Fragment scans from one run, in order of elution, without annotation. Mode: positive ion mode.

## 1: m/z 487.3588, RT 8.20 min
83.091 10
109.104 9
116.056 10
121.062 11
149.025 11
155.091 10
159.113 9
163.076 10
163.122 10
167.034 9
173.097 11
190.978 9
195.107 11
209.127 10
240.266 9
241.108 13
247.021 13
248.141 10
249.197 10
253.021 11
295.300 10
343.292 9
357.250 10
363.162 13
382.023 11
397.251 11
457.290 10
487.357 100

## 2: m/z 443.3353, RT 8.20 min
107.089 9
114.069 8
133.102 9
136.075 21
143.139 9
145.103 8
164.933 9
165.052 8
176.995 7
182.083 15
191.107 9
191.181 8
202.163 8
203.224 13
211.153 10
217.160 7
242.199 7
261.151 9
272.158 8
297.110 9
342.306 12
353.174 8
372.234 7
379.281 8
380.320 9
385.208 8
405.827 10
443.333 100

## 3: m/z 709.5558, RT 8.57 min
80.956 4
82.038 4
194.042 4
349.210 5
351.250 19
352.256 5
353.266 100
354.271 25
355.270 5
377.303 5
379.280 83
380.283 19
381.288 12

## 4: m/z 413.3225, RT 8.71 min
107.089 13
113.008 14
116.069 11
118.089 13
122.108 14
123.118 11
137.063 18
149.120 11
168.125 12
172.063 11
184.067 11
188.080 16
209.104 12
243.216 11
264.228 11
293.264 12
295.160 16
296.291 14
301.146 11
319.255 13
319.326 11
351.208 11
352.282 11
354.217 11
369.176 12
369.214 11
384.393 12
413.324 100

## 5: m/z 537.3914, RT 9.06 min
95.062 12
107.052 13
123.080 14
123.122 14
142.036 14
151.092 16
163.150 14
178.099 14
183.143 15
192.158 16
206.090 18
210.999 14
249.119 15
255.217 14
269.108 17
271.129 14
282.272 14
283.958 15
284.293 13
293.070 13
363.314 12
369.260 12
371.264 13
397.328 12
491.339 13
535.326 16
535.399 14
537.391 100

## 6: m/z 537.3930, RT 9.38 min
139.111 5
152.832 5
161.011 4
162.908 4
167.069 4
181.166 4
196.068 4
213.081 5
273.156 5
282.278 11
284.816 5
297.038 5
308.043 5
318.179 4
323.324 4
359.346 5
369.199 4
396.241 5
461.132 5
472.432 4
481.278 4
489.353 4
519.553 4
534.372 5
535.285 5
535.323 8
535.397 5
537.391 100

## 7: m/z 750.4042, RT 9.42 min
96.053 15
102.072 15
124.095 15
144.068 18
156.961 15
158.965 14
163.150 14
184.075 61
267.274 14
272.069 18
290.074 17
313.259 14
407.045 15
415.324 18
434.073 14
447.364 18
451.308 16
475.340 14
503.432 14
531.996 15
537.387 16
578.035 15
611.551 16
707.417 14
709.377 100
710.376 46
711.381 66
747.481 19

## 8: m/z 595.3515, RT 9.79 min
89.067 20
95.087 13
97.106 14
125.095 12
147.068 15
181.088 13
188.118 13
189.122 12
221.141 12
244.920 14
261.213 15
266.278 13
279.982 12
310.350 13
315.763 12
324.261 12
339.345 12
365.218 17
431.344 12
438.345 12
438.433 12
537.394 100
538.393 13
539.403 31
539.617 13
593.278 17
593.319 13
593.401 15

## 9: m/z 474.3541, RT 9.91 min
86.098 11
143.094 13
149.025 11
157.091 10
169.093 10
171.070 13
191.118 10
211.115 10
232.097 13
236.171 10
251.049 12
261.261 11
274.142 16
275.236 11
277.195 12
305.135 11
312.272 11
355.772 12
362.231 41
363.236 17
383.174 17
406.756 11
414.262 11
428.677 11
459.256 12
471.337 26
472.329 11
474.350 100

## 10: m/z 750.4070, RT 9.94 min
87.049 9
87.084 9
132.107 9
167.034 9
184.072 16
188.110 9
233.189 9
234.783 9
235.005 11
249.131 9
301.141 13
347.152 9
358.265 9
362.209 9
363.244 10
413.264 12
426.281 9
454.298 9
686.488 10
688.507 10
709.378 100
710.379 45
711.377 55
712.379 41
713.365 12
729.545 9
748.627 10
750.405 10

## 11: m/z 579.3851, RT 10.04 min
81.074 18
123.043 14
129.057 15
153.125 16
157.969 15
169.057 14
202.166 12
223.060 14
233.183 13
250.237 13
254.291 27
254.827 15
255.112 12
255.281 20
281.172 19
282.320 18
299.228 27
301.053 14
307.182 13
312.117 14
322.870 13
341.182 18
414.264 13
415.316 12
439.140 13
443.312 14
496.406 15
579.385 100

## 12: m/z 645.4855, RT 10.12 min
87.047 12
124.092 12
147.123 12
149.071 11
164.124 11
172.833 12
179.119 11
203.106 12
235.128 21
253.281 11
255.157 11
263.137 11
281.137 18
299.156 11
314.020 13
349.192 11
441.284 18
445.126 11
446.784 13
459.329 15
481.272 13
515.087 11
556.237 11
583.444 11
625.518 11
642.477 11
643.513 13
645.492 100

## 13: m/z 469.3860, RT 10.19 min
89.067 12
113.004 12
119.906 9
124.092 10
125.093 9
133.053 10
138.142 9
163.079 11
166.088 9
175.148 10
190.138 13
217.124 9
243.187 10
265.102 10
268.221 9
287.193 9
315.307 11
324.186 9
345.358 10
347.234 9
357.194 9
381.026 10
399.095 9
427.320 9
453.405 10
467.300 9
467.540 13
469.387 100

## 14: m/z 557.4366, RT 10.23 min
92.023 10
111.125 8
172.087 7
178.118 7
186.100 8
189.079 8
203.108 7
224.020 8
224.970 10
236.128 7
270.243 8
278.099 8
287.088 10
324.275 9
357.232 9
419.231 8
422.260 7
427.295 7
441.330 7
448.045 8
500.208 7
513.423 7
515.312 9
515.497 9
554.335 8
555.330 9
555.378 12
557.436 100

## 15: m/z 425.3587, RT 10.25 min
99.869 7
109.102 5
134.098 6
135.122 5
137.132 8
138.102 6
153.096 7
181.163 7
199.128 5
199.181 5
201.124 6
205.048 6
208.182 5
217.892 6
224.205 5
237.085 5
273.021 6
280.198 5
283.127 5
295.208 6
324.325 5
380.316 5
395.656 9
406.393 6
409.491 5
423.141 7
423.243 5
425.356 100

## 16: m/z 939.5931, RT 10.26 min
186.127 5
343.226 4
415.176 5
416.174 6
471.241 7
472.245 4
472.315 4
472.406 5
527.302 7
528.301 16
565.218 4
581.242 4
582.743 4
583.367 4
619.287 3
622.304 4
638.298 11
639.293 4
675.356 4
693.386 5
694.372 8
695.357 10
750.432 12
751.434 6
811.512 4
884.922 4
935.623 4
939.592 100

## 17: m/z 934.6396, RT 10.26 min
153.933 20
260.217 17
317.000 19
415.177 48
416.174 28
471.235 71
472.268 26
527.296 39
528.300 39
528.362 21
580.322 18
581.231 50
583.361 27
619.290 36
637.297 79
638.302 23
639.423 20
640.436 23
675.487 19
676.363 18
693.364 100
694.364 54
731.417 41
749.427 81
750.423 29
751.427 22
907.212 19
934.643 21

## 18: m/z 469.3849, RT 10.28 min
95.093 4
109.072 4
109.106 3
141.142 4
174.993 4
220.984 3
251.165 3
253.945 4
254.246 4
256.893 3
266.297 3
267.297 3
274.267 3
278.272 3
302.057 3
302.106 4
303.181 3
311.148 3
312.243 3
344.129 4
352.323 3
372.264 6
382.140 5
413.309 4
466.544 3
467.334 3
467.536 4
469.384 100

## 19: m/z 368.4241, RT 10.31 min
111.047 12
114.135 18
128.110 15
133.091 21
138.138 14
145.106 11
149.139 14
149.958 14
150.056 12
179.141 13
183.189 15
184.891 11
188.074 13
195.059 13
215.146 12
227.098 13
238.222 10
241.078 15
253.113 11
261.113 11
304.252 12
321.158 11
324.317 14
327.232 11
331.311 12
334.288 13
366.408 11
368.424 100

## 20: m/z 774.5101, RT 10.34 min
111.087 15
132.107 20
145.101 16
199.002 15
268.116 17
286.135 14
288.162 13
304.127 17
334.160 22
353.178 15
370.977 13
372.211 15
382.307 15
384.167 15
391.204 13
413.176 14
417.259 15
418.238 16
477.253 15
484.331 14
561.363 14
623.445 15
686.474 17
693.994 22
714.485 19
727.479 14
772.494 17
774.511 100

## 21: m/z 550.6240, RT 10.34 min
95.091 34
111.123 17
123.113 15
125.062 16
140.908 16
156.087 33
172.081 29
237.149 17
243.938 14
280.192 18
295.163 22
296.281 17
299.085 14
309.282 16
310.254 36
325.192 17
355.275 23
355.336 14
409.319 23
427.319 16
447.282 16
453.292 21
488.417 15
505.437 17
510.346 21
534.323 15
547.403 19
550.624 100

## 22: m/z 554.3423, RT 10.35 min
73.945 13
101.016 12
111.091 12
154.072 22
155.075 20
156.087 34
172.081 86
195.087 12
271.094 16
273.116 12
283.044 14
310.256 100
311.259 24
311.288 16
311.356 13
317.099 29
355.274 45
356.274 27
372.243 15
374.242 12
409.329 40
410.319 14
411.311 13
473.400 13
510.351 23
511.357 13
551.630 29
554.338 69

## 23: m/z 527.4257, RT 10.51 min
87.050 10
93.073 10
106.071 10
123.043 9
133.087 9
136.124 10
151.119 10
155.148 11
173.095 8
177.018 9
197.161 8
221.117 9
222.120 8
242.289 8
257.228 8
263.131 11
270.861 10
317.117 9
329.241 12
381.270 10
395.312 10
444.199 10
449.009 8
454.154 12
470.334 11
525.283 12
525.383 9
527.429 100

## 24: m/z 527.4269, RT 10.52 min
97.071 13
97.106 13
109.104 12
110.107 11
149.098 11
162.914 13
163.030 13
200.868 13
231.100 12
255.125 10
278.146 13
301.169 11
303.119 11
309.129 14
323.188 12
327.009 12
349.163 13
355.697 11
355.817 10
359.203 11
368.058 14
377.337 10
396.210 11
445.399 12
463.176 10
469.214 13
525.502 12
527.427 100

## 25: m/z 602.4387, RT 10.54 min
119.978 10
125.102 10
142.949 11
169.192 10
181.087 9
208.002 12
241.108 9
278.186 9
316.169 9
347.293 8
371.150 10
378.180 15
378.206 12
384.152 9
401.195 10
443.304 9
481.257 10
488.123 9
488.321 11
490.318 32
490.438 9
506.712 8
564.840 9
599.504 10
600.414 9
600.449 12
600.534 9
602.437 100

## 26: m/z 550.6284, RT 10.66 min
80.956 17
89.063 12
103.031 14
115.082 16
118.983 14
121.102 16
123.092 14
142.945 13
173.056 13
191.115 12
198.996 12
212.104 15
222.123 11
233.190 13
253.107 16
253.138 11
271.126 12
299.352 13
315.180 12
317.107 14
341.182 11
361.177 14
410.184 13
492.239 12
493.501 12
504.196 11
534.458 15
550.624 100

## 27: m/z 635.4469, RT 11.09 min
89.073 15
114.029 13
181.045 16
190.130 14
219.121 14
221.114 18
221.168 13
252.930 22
257.155 18
269.036 14
275.147 14
276.154 16
279.042 15
283.262 19
302.144 16
310.339 17
313.024 17
331.188 17
346.801 14
451.942 16
469.331 14
498.228 15
524.131 16
550.416 14
582.657 17
632.942 15
633.426 54
635.447 100

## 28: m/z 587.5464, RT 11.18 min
87.049 12
118.091 11
149.094 13
151.120 11
163.005 12
171.051 15
175.157 10
176.147 13
205.054 11
222.079 10
242.286 11
255.154 11
265.151 10
273.975 11
277.173 11
282.076 15
293.214 10
307.186 11
311.297 10
411.292 10
418.719 11
439.229 10
459.347 10
520.393 13
544.342 10
564.964 13
585.440 13
587.546 100

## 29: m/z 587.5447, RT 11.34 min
121.106 13
124.090 18
130.075 12
143.116 12
161.158 15
164.929 12
189.079 12
201.015 15
203.063 13
204.079 13
245.045 16
271.912 12
284.266 15
300.192 12
319.252 14
320.364 15
332.866 13
336.947 14
344.849 13
348.146 12
357.142 13
417.341 12
453.232 12
539.400 13
572.496 12
585.477 15
585.561 17
587.543 100

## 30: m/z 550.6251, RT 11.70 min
127.077 12
140.098 11
148.984 11
151.137 12
156.041 13
161.132 13
176.068 11
194.033 15
197.038 13
219.091 13
220.996 19
253.160 13
298.348 11
299.128 12
307.272 14
327.063 18
327.156 12
351.164 12
353.219 15
381.255 14
383.179 12
385.189 12
411.505 14
441.330 12
471.858 14
493.787 11
532.332 11
550.627 100

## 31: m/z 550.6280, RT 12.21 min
97.102 12
107.973 12
109.108 14
118.989 11
121.075 12
124.097 13
125.104 16
133.092 11
140.072 11
196.983 10
198.775 11
207.020 12
210.887 13
213.110 11
219.009 13
223.093 11
264.963 13
271.120 13
277.176 11
278.942 12
298.262 10
311.268 16
346.068 11
347.149 11
365.412 11
389.198 14
548.608 11
550.628 100

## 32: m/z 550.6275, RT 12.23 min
126.154 15
157.131 19
178.971 13
183.089 18
187.007 13
191.027 14
197.080 13
205.105 15
223.049 13
226.877 14
249.264 15
255.160 15
261.008 14
281.318 15
301.188 14
301.216 15
301.906 13
321.240 14
361.162 15
371.158 13
379.062 14
383.012 13
400.448 16
413.177 13
414.965 14
489.324 14
508.370 18
550.633 100

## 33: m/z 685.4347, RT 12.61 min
123.041 19
132.103 16
163.053 24
178.976 18
184.890 16
184.988 18
226.949 15
227.084 16
239.100 19
296.802 18
321.251 15
339.144 18
351.174 16
355.077 17
356.072 19
359.026 21
360.055 20
397.291 17
430.078 16
431.134 19
459.346 15
496.269 19
627.304 16
641.584 16
682.391 15
683.359 23
683.425 19
685.436 100

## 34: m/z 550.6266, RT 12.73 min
56.909 9
80.952 9
125.062 15
134.063 9
135.011 11
138.917 9
147.151 9
175.949 9
183.121 9
211.028 10
237.088 9
261.110 10
267.161 10
286.906 9
299.204 9
299.321 9
319.156 9
347.175 9
347.360 10
351.164 11
365.135 9
371.751 10
393.047 10
415.207 10
429.184 11
462.256 9
501.245 10
550.627 100

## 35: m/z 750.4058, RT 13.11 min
87.047 11
87.064 11
133.092 10
134.112 10
163.000 8
199.033 10
216.929 12
243.944 8
283.844 9
299.152 10
345.159 10
365.861 9
371.154 8
373.021 9
385.178 9
385.954 11
413.007 10
441.030 12
443.245 10
483.274 9
511.242 10
709.377 100
709.463 10
710.380 38
711.383 36
712.383 19
747.563 9
748.566 9

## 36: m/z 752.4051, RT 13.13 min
95.046 10
96.926 10
107.054 11
115.084 11
158.964 10
216.926 16
243.948 11
276.881 10
284.918 10
293.064 10
312.993 10
371.152 10
377.299 10
439.912 11
479.201 10
481.262 11
525.129 11
579.342 10
624.365 11
626.513 10
709.376 100
710.386 82
711.167 10
711.284 11
711.380 69
712.386 21
712.875 11
713.375 27

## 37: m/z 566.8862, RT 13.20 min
79.075 16
90.985 12
124.088 12
124.940 14
134.034 13
150.980 11
158.966 26
159.964 11
161.019 26
168.128 13
175.933 11
178.971 11
195.096 14
224.019 16
225.068 13
226.953 100
226.987 11
230.054 12
252.876 11
254.910 13
262.116 11
267.262 14
296.994 16
312.322 15
398.203 11
483.409 11
539.086 12
565.294 15

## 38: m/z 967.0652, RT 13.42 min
225.137 9
248.905 6
257.161 10
301.008 9
304.907 7
421.040 7
445.113 7
502.064 10
507.799 7
529.711 6
554.976 7
785.149 8
798.546 9
802.032 7
815.220 10
816.321 10
835.959 7
856.521 10
862.938 11
878.588 6
885.389 10
902.625 9
922.010 100
922.568 12
923.003 16
924.004 10
962.354 7
965.496 6

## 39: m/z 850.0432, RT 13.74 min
98.101 14
240.171 18
260.108 12
264.998 17
273.218 12
282.876 17
333.148 12
388.210 15
420.045 11
586.747 11
590.837 13
593.212 11
601.149 16
619.852 11
639.258 11
649.775 13
669.790 14
680.430 13
685.297 13
706.291 11
707.475 12
715.806 17
726.316 15
804.804 11
807.891 13
807.995 100
809.009 18
850.038 12

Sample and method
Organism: Mus musculus
Mass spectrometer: maXis
Material: duodenum tissue
Genotype: specific pathogen free
Extract: methanol-water (7:3)
Method: C18 reverse phase, ESI positive, maXis impact HD
Dataset: GF vs. SPF Mouse Duodenum
